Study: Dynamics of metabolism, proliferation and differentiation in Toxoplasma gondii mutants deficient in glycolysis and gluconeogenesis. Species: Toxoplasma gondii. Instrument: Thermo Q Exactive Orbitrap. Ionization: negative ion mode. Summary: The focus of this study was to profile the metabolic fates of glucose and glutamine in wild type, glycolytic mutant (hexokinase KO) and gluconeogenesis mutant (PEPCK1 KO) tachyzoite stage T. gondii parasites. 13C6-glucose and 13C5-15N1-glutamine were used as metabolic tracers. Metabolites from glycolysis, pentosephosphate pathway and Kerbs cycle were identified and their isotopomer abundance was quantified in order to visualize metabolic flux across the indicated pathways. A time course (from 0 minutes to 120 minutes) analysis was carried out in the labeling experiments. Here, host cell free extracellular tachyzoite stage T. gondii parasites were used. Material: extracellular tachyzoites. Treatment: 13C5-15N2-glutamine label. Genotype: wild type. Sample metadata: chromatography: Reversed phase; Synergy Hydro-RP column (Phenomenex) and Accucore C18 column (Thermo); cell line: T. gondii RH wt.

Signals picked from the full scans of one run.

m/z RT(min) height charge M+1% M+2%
232.059 1.93 9.5e4 - - -
436.970 1.93 8.1e4 - - -
176.900 1.94 3.5e5 - - -
290.856 1.94 1.6e5 - - -
304.115 1.94 1.2e5 - - -
351.961 1.94 1.2e5 - - -
373.015 1.94 7.9e4 - - -
401.146 1.94 2.0e5 - - -
504.189 1.94 1.8e5 - - -
292.807 1.94 1.3e5 - - -
291.037 1.94 1.2e5 - - -
349.091 1.94 8.2e4 - - -
196.061 1.94 7.9e4 - - -
166.923 1.95 1.7e5 - - -
281.036 1.95 1.1e5 - - -
552.900 1.95 1.1e5 - - -
312.865 1.95 1.1e5 - - -
729.008 1.95 9.8e4 - - -
662.103 1.95 9.1e4 - - -
351.912 1.95 8.6e4 - - -
532.876 1.95 8.3e4 - - -
388.760 1.95 7.2e4 - - -
234.081 1.95 1.2e5 - - -
288.769 1.95 1.0e5 - - -
276.092 1.95 9.6e4 - - -
212.112 1.95 9.4e4 - - -
354.849 1.95 1.7e5 - - -
150.946 1.95 9.8e4 - - -
269.068 1.95 9.7e4 - - -
565.048 1.95 7.3e4 - - -
350.787 1.95 6.8e4 - - -
272.009 1.96 3.3e5 - - -
250.833 1.96 1.5e5 - - -
554.897 1.96 1.3e5 - - -
435.869 1.96 7.7e4 - - -
116.927 1.96 1.5e5 - - -
379.023 1.96 1.3e5 - - -
302.847 1.96 1.2e5 - - -
181.965 1.96 1.0e5 - - -
327.109 1.96 1.0e5 - - -
